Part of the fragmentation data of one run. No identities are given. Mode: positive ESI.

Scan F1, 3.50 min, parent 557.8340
strong (>30%): 89.060 133.088 177.111 210.113 221.140 549.818
medium (5-30%): 166.087 265.164 276.153 538.833

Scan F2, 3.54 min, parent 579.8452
strong (>30%): 89.062 133.087 177.113 193.051 563.260 568.860 569.357 571.340 571.842 579.846

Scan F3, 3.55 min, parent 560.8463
strong (>30%): 89.062 124.081 133.086 177.116 199.126
medium (5-30%): 155.096 175.099 221.141 243.151 331.708

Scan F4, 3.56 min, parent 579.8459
strong (>30%): 89.061 133.085 177.114 568.859 569.352 571.331 577.369 577.870 579.849
medium (5-30%): 232.130

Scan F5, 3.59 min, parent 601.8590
strong (>30%): 89.061 133.089 199.128 210.114 590.876 593.337 594.354 599.382 601.860
medium (5-30%): 87.043

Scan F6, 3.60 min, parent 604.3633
strong (>30%): 89.061 133.087 177.112 243.158 604.355
medium (5-30%): 134.086 155.100 199.128 221.139 601.812

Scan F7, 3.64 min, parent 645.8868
strong (>30%): 637.366 643.423 645.881
medium (5-30%): 89.061 133.085 177.111 612.879 635.392 637.870 644.014

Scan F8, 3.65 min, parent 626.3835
strong (>30%): 623.031
medium (5-30%): 89.058 133.087 155.099 219.127 287.953 331.958 541.012 622.033 624.029

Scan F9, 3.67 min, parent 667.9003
strong (>30%): 656.902 659.396 665.414 665.919 667.893
medium (5-30%): 133.087 641.920 657.917 659.876 660.889

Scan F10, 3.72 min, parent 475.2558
strong (>30%): 89.061 102.069 166.093
medium (5-30%): 133.091 177.114 208.118 244.301 248.977 251.083 438.237

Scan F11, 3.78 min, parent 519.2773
strong (>30%): 107.090 155.023 171.115 191.026 221.124 305.851 398.052 497.709 498.872 517.290

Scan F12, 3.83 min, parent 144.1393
strong (>30%): 144.140
medium (5-30%): 81.036 84.957 91.055 98.991 114.050 117.068 118.073 122.019 122.870

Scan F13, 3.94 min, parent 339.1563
strong (>30%): 339.157
medium (5-30%): 161.061 167.990 168.989 176.991 219.893 275.937 284.954 286.892 337.106

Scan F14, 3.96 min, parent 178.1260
strong (>30%): 178.122
medium (5-30%): 114.976 119.047 121.053 121.102 169.107

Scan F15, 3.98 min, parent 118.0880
strong (>30%): 118.087
medium (5-30%): 74.953

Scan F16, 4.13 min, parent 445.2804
strong (>30%): 426.319 445.277
medium (5-30%): 121.081 216.185 222.961 304.108 320.349 385.179 400.996 430.056

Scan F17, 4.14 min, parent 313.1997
strong (>30%): 313.201
medium (5-30%): 158.102 160.007 201.123 215.041 233.071 238.026 277.115 284.952 311.180

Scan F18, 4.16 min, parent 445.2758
strong (>30%): 445.272
medium (5-30%): 91.075 168.949 235.131 237.075 391.980 426.326 429.135 429.975 437.907

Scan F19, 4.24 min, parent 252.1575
strong (>30%): 252.160
medium (5-30%): 118.996 134.982 229.040 229.911 229.957 241.106

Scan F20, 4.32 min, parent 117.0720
strong (>30%): 78.023 115.055 117.069

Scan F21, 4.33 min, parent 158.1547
strong (>30%): 158.156
medium (5-30%): 74.932 88.935 102.089 112.064 116.975 118.940 125.006 129.068 153.978

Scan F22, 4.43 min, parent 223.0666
strong (>30%): 119.031 165.057 190.081 205.199 209.016 223.063
medium (5-30%): 95.088 121.100 141.048 179.967

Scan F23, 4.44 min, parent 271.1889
strong (>30%): 271.185
medium (5-30%): 123.118 126.055 151.039 156.139 200.941 254.249 265.927
weak (<5%): 258.862

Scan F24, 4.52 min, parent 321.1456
strong (>30%): 321.149
medium (5-30%): 157.101 221.138 227.861 228.090 233.060 243.131 251.055 267.922 319.319

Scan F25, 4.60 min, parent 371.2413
strong (>30%): 371.240
medium (5-30%): 120.982 133.103 135.084 149.099 159.087 229.934 309.167 348.008 348.719

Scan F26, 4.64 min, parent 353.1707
strong (>30%): 353.174
medium (5-30%): 110.066 131.085 149.134 232.102 259.002 289.143 306.044 313.083 315.014

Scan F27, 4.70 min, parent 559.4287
strong (>30%): 117.083 175.138 299.993 349.259 472.386 541.390 543.389 559.423
medium (5-30%): 175.070 268.164

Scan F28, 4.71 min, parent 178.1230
strong (>30%): 178.124
medium (5-30%): 88.076 91.056 108.052 119.050 130.013 149.012 167.024
weak (<5%): 141.956

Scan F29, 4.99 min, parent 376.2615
strong (>30%): 376.260
medium (5-30%): 117.064 127.016 133.086 147.058 177.164 179.137 191.093 292.204 357.194

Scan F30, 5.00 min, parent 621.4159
strong (>30%): 540.005 621.420
medium (5-30%): 243.942 245.939 246.923 331.956 455.987 475.993 477.985 558.016

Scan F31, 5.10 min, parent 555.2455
strong (>30%): 173.134 495.213 555.238
medium (5-30%): 105.061 174.136 409.244 435.203 516.172 552.249 553.254

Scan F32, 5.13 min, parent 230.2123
strong (>30%): 230.213
medium (5-30%): 105.013 117.070 138.104 169.155 184.193 186.058 202.216 212.200 213.205

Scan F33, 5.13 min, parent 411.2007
strong (>30%): 411.201
medium (5-30%): 97.052 133.067 171.147 191.075 273.141 277.115 351.179 383.045 409.211

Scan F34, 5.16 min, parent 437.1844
strong (>30%): 217.112 359.393 367.059 391.150 412.122 414.166 430.130 432.173 433.138 435.262

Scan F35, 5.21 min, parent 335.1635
strong (>30%): 335.163
medium (5-30%): 123.118 132.100 135.075 211.146 216.899 240.979 273.173 280.231 333.163

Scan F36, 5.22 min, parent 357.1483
strong (>30%): 357.147
medium (5-30%): 85.103 131.083 136.114 178.098 246.889 278.077 307.351 335.010 354.329

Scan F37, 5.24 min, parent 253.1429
strong (>30%): 253.142
medium (5-30%): 131.087 191.087 219.179 234.133 238.070
weak (<5%): 129.066 170.913 183.994 201.863

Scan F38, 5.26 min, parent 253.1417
strong (>30%): 253.143
medium (5-30%): 91.054 132.092 135.072 135.117 138.927 159.124 175.144 194.928 211.096

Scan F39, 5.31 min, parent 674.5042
strong (>30%): 117.094 175.134 233.175 657.475 674.511
medium (5-30%): 241.101 291.213 349.258 517.712 572.102

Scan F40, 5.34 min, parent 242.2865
strong (>30%): 85.100 141.069 167.094 171.119

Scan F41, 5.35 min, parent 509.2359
strong (>30%): 509.239
medium (5-30%): 162.134 164.968 267.029 329.175 389.189 400.933 426.663 429.137 451.106

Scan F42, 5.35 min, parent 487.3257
strong (>30%): 487.322
medium (5-30%): 133.100 147.117 180.014 293.212 367.216 424.179 444.163 445.274 461.184

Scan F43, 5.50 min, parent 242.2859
strong (>30%): 242.283
medium (5-30%): 95.086 97.904 178.074
weak (<5%): 199.226

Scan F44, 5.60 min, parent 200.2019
strong (>30%): 200.202
medium (5-30%): 125.098 155.087 158.963 176.934 182.956

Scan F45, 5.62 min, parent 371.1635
strong (>30%): 371.164
medium (5-30%): 77.010 128.028 217.163 224.049 255.138 326.973 333.136 359.886 369.167

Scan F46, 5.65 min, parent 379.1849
strong (>30%): 379.184
medium (5-30%): 83.083 224.068 267.125 273.113 288.087 331.215 331.265 339.821 349.057

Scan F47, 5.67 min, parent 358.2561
strong (>30%): 95.087 117.037 161.133 177.147 177.162 178.168 356.702
medium (5-30%): 288.913 297.215 334.077

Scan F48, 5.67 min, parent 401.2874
strong (>30%): 401.289
medium (5-30%): 121.098 147.127 149.130 163.151 219.176 283.270 302.132 385.297 398.734

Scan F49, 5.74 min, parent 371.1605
strong (>30%): 371.165
medium (5-30%): 125.061 147.118 170.117 191.969 247.934 331.862 346.208 363.217 369.228

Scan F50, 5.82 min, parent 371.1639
strong (>30%): 371.164
medium (5-30%): 149.134 161.131 249.190 251.202 310.033 325.108 340.132 345.914 351.195

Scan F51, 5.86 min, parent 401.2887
strong (>30%): 401.289
medium (5-30%): 296.296
weak (<5%): 81.075 171.101 215.141 230.020 296.244 373.163 381.265 399.271

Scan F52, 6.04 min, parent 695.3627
strong (>30%): 133.103 171.119 515.307 517.291 575.319 577.297 635.335 637.323 638.325 695.356

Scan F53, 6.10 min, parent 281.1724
strong (>30%): 281.174
medium (5-30%): 137.137 261.029
weak (<5%): 119.091 129.034 187.007 209.153 239.191 257.915 279.205

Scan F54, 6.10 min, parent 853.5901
strong (>30%): 853.586
medium (5-30%): 117.093
weak (<5%): 277.162 299.243 679.204 709.290 731.039 793.386 850.634 851.558

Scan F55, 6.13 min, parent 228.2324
strong (>30%): 228.234
medium (5-30%): 165.056 181.949 204.970 208.019
weak (<5%): 183.079

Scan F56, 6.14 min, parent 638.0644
strong (>30%): 89.061 121.066 133.086 177.113 188.103 335.251 451.237 632.716 636.080 636.398

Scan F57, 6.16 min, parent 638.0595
strong (>30%): 89.061 102.068 133.084 210.114 247.208 630.403 632.375 636.070 636.402 638.053

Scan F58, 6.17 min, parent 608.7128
strong (>30%): 89.061 121.064 133.087 177.114 232.133 291.235 311.201 451.229 606.724 608.711

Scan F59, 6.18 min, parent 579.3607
strong (>30%): 85.102 89.061 133.084 144.077 166.093 177.114 210.118 247.203 495.258 579.356

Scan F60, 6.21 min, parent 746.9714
strong (>30%): 89.060 133.086 744.496 744.996 746.971
medium (5-30%): 163.113 247.206 291.235 735.979 738.463

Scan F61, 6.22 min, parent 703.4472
strong (>30%): 89.061 133.087 247.205 691.958 700.468 700.972 703.449
medium (5-30%): 243.153 291.236 701.475

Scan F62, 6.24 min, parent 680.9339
strong (>30%): 89.061 133.085 678.457 680.931
medium (5-30%): 177.111 247.207 291.234 672.423 677.404 678.957

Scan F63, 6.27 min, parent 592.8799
strong (>30%): 89.060 133.086 177.114 247.206 584.367 584.870 592.879
medium (5-30%): 451.235 581.885 582.394

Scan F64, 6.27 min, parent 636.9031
strong (>30%): 89.059 133.085 628.392 628.895 634.924 636.902
medium (5-30%): 177.111 626.426 634.419 635.338

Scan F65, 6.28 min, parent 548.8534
strong (>30%): 89.059 127.150 133.085 165.095 188.105 247.205 291.236 540.343 540.846 548.853

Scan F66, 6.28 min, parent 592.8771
strong (>30%): 89.060 133.085 177.111 247.212 584.368 584.874 592.884
medium (5-30%): 147.082 291.237 311.202

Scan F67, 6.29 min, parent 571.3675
strong (>30%): 89.061 133.087 177.114 227.201 243.153 499.282 559.888 562.362 569.318 569.383

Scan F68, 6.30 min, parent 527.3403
strong (>30%): 89.062 121.064 133.089 165.091 177.115 227.200 232.129 291.232 455.255 518.819

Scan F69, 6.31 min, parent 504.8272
strong (>30%): 89.060 127.150 133.087 166.092 247.208 291.229 433.244 496.318 496.813 504.827

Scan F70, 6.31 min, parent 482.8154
strong (>30%): 85.103 89.061 121.064 165.088 166.093 227.203 291.234 311.191 474.299 481.265

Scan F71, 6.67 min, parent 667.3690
strong (>30%): 607.336 667.366
medium (5-30%): 89.062 427.292 487.311 545.341 547.332 605.367 608.346 665.403

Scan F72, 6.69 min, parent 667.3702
strong (>30%): 667.368
medium (5-30%): 487.306 547.324 605.370 607.353 608.340 664.473 665.394
weak (<5%): 346.285 532.331

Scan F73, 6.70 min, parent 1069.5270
strong (>30%): 1069.521
medium (5-30%): 327.203 388.304 743.422 827.453 829.439 889.453 949.482 1009.492 1067.544

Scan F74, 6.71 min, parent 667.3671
strong (>30%): 667.365
medium (5-30%): 325.277 367.263 487.310 547.332 606.378 607.350 608.347 664.490 665.377

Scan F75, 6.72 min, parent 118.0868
strong (>30%): 118.086
medium (5-30%): 117.068

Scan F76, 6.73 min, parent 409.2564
strong (>30%): 349.236 409.259
medium (5-30%): 83.088 113.098 204.831 243.213 289.219 295.158 406.900 407.239

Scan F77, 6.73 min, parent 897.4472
strong (>30%): 897.453
medium (5-30%): 152.067 157.088 595.386 718.400 835.442 837.421 893.448 895.444 895.592

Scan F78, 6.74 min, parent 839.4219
strong (>30%): 121.102 467.159 540.326 599.360 659.376 719.403 777.449 779.416 835.438 837.465

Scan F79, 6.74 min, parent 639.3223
strong (>30%): 579.316 637.396 639.330
medium (5-30%): 95.087 133.088 258.233 455.796 580.319 636.859 637.351

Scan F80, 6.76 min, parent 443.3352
strong (>30%): 443.337
weak (<5%): 82.100 122.026 137.134 159.121 160.023 309.073 352.067 354.235 441.302

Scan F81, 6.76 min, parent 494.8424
strong (>30%): 89.059 123.120 133.087 177.111 375.244 395.232 435.271 493.313
medium (5-30%): 315.226 363.181

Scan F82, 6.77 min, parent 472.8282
strong (>30%): 133.089 137.131 166.092 233.231 254.144 307.108 353.272 363.179 464.327 464.817

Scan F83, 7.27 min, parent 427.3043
strong (>30%): 427.302
weak (<5%): 175.130 266.142 425.264 425.424

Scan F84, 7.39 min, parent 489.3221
strong (>30%): 489.320
medium (5-30%): 89.062 144.079 177.114 293.223 297.242 373.214 383.320 478.343 487.369

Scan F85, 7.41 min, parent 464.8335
strong (>30%): 89.062 122.073 133.084 144.079 210.124 211.119 351.211 432.752 453.846 454.360

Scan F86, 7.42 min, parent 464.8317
strong (>30%): 89.058 133.087 175.141 177.110 188.102 217.104 351.207 443.205 456.324 461.544

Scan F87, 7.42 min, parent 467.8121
strong (>30%): 467.814
medium (5-30%): 89.062 133.086 249.071 271.248 333.138 351.200 351.697 456.824 465.338

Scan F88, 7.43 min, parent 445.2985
strong (>30%): 445.297
medium (5-30%): 89.060 90.065 124.089 177.110 211.244 329.198 394.075 442.778 443.337

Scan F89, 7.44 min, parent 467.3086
strong (>30%): 467.312
medium (5-30%): 133.099 166.096 232.134 245.189 289.182 333.185 351.203 421.349 456.320

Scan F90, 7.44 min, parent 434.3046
strong (>30%): 98.985
medium (5-30%): 109.101 111.118 218.048 235.247 237.187 275.938 355.272 377.265 409.282

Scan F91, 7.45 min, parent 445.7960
strong (>30%): 133.086 445.801
medium (5-30%): 85.103 151.149 155.098 166.090 209.113 283.188 340.214 427.363

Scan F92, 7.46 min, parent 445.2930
strong (>30%): 445.299
medium (5-30%): 166.091 243.152 254.143 279.125 329.182 375.205 429.107 443.293 443.333

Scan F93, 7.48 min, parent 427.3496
strong (>30%): 123.157 123.972 165.095 285.807 315.249 322.318 408.248 425.284 425.382

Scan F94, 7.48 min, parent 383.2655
strong (>30%): 83.085 128.108 131.087 145.045 159.116 193.101 201.074 296.976 360.366 365.202

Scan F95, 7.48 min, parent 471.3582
strong (>30%): 99.078 151.078 190.022 222.146 237.213 373.731 377.121 451.324 468.015 469.289

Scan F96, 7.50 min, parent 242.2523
strong (>30%): 85.102 203.876

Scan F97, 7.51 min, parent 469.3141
strong (>30%): 467.369 469.318
medium (5-30%): 79.055 133.098 188.102 190.904 241.159 295.227 437.779 439.750

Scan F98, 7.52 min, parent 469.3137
strong (>30%): 469.317
medium (5-30%): 117.060 183.180 188.934 291.204 351.205 415.356 449.365 467.249 467.361

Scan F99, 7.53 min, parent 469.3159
strong (>30%): 469.312
medium (5-30%): 107.970 135.108 209.130 221.132 257.755 272.701 310.852 434.254 449.384

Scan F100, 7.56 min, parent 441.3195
strong (>30%): 441.320
medium (5-30%): 87.045 118.076 140.961 197.116 210.131 302.820 384.324 439.084 439.251

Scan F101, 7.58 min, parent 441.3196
strong (>30%): 441.320
medium (5-30%): 162.904 203.180 210.112 218.839 235.183 382.039 399.370 439.203 439.352

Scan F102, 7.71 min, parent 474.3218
strong (>30%): 471.362 472.369 474.318
medium (5-30%): 98.986 102.069 177.112 191.105 289.159 362.015 422.442

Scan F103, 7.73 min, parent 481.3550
strong (>30%): 481.351
medium (5-30%): 118.092 199.062 226.220 239.155 271.170 281.136 398.999 423.334 479.336

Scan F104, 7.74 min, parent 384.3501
strong (>30%): 338.342
medium (5-30%): 85.103 86.058 97.102 125.094 170.153 181.167 240.230 303.307 322.312

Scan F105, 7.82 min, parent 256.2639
strong (>30%): 256.266
medium (5-30%): 109.099 178.094

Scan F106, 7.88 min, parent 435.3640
strong (>30%): 98.984
medium (5-30%): 103.038 116.992 152.027 196.975 228.998 267.183 433.449
weak (<5%): 197.010 283.269

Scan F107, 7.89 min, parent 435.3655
strong (>30%): 98.985
medium (5-30%): 85.101 103.964 116.993 211.239 217.156 227.219 247.016 267.170
weak (<5%): 164.111

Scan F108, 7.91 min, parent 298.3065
strong (>30%): 256.263 298.309
medium (5-30%): 81.073 116.108 137.132 257.265
weak (<5%): 168.921 216.191 224.229 238.256

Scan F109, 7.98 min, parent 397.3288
strong (>30%): 397.330
medium (5-30%): 92.060 190.894 210.083 256.945 321.814 333.826 379.326 395.165 395.203

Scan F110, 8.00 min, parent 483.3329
strong (>30%): 483.327
medium (5-30%): 98.987 179.977 255.153 313.111 323.017 347.136 451.537 481.213 481.361

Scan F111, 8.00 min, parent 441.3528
strong (>30%): 441.358
medium (5-30%): 87.057 95.085 147.041 170.094 172.930 319.194
weak (<5%): 381.153 438.322

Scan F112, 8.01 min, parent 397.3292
strong (>30%): 397.330
medium (5-30%): 119.091 174.068 263.242 277.218 287.166 303.115 329.007 349.140 379.369

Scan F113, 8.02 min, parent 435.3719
strong (>30%): 98.985
medium (5-30%): 99.119 116.994 173.085 180.987 199.995 208.123 215.986 229.004 267.170

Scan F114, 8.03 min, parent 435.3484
strong (>30%): 98.985
medium (5-30%): 121.103 194.999 200.989 214.011 225.258 228.100 267.093 267.176 283.084

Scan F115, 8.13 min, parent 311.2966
strong (>30%): 311.296
medium (5-30%): 123.079 168.062 169.871 214.870 216.153 237.219 270.277 306.865 309.227

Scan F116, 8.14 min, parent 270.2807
strong (>30%): 270.282
medium (5-30%): 84.081
weak (<5%): 98.105 99.118 153.162 170.184 184.084 200.108 230.167 253.174

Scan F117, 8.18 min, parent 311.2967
strong (>30%): 311.298
medium (5-30%): 139.153 141.090 158.155 218.868 267.148 270.279 278.239 309.138 309.321

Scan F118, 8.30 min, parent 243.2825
strong (>30%): 83.091 85.102 99.120
medium (5-30%): 114.090 123.887 202.110 225.010 227.079 234.900

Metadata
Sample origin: Homo sapiens
Acquired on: maXis impact HD
Preparation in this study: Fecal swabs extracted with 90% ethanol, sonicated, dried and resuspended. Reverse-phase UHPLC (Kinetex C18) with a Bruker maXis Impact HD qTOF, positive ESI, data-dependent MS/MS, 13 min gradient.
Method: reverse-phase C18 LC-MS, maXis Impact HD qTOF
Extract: 90% ethanol-water
Material: stool (fecal swab)
Study: American Gut Phase 1 - Metabolomics
Accession: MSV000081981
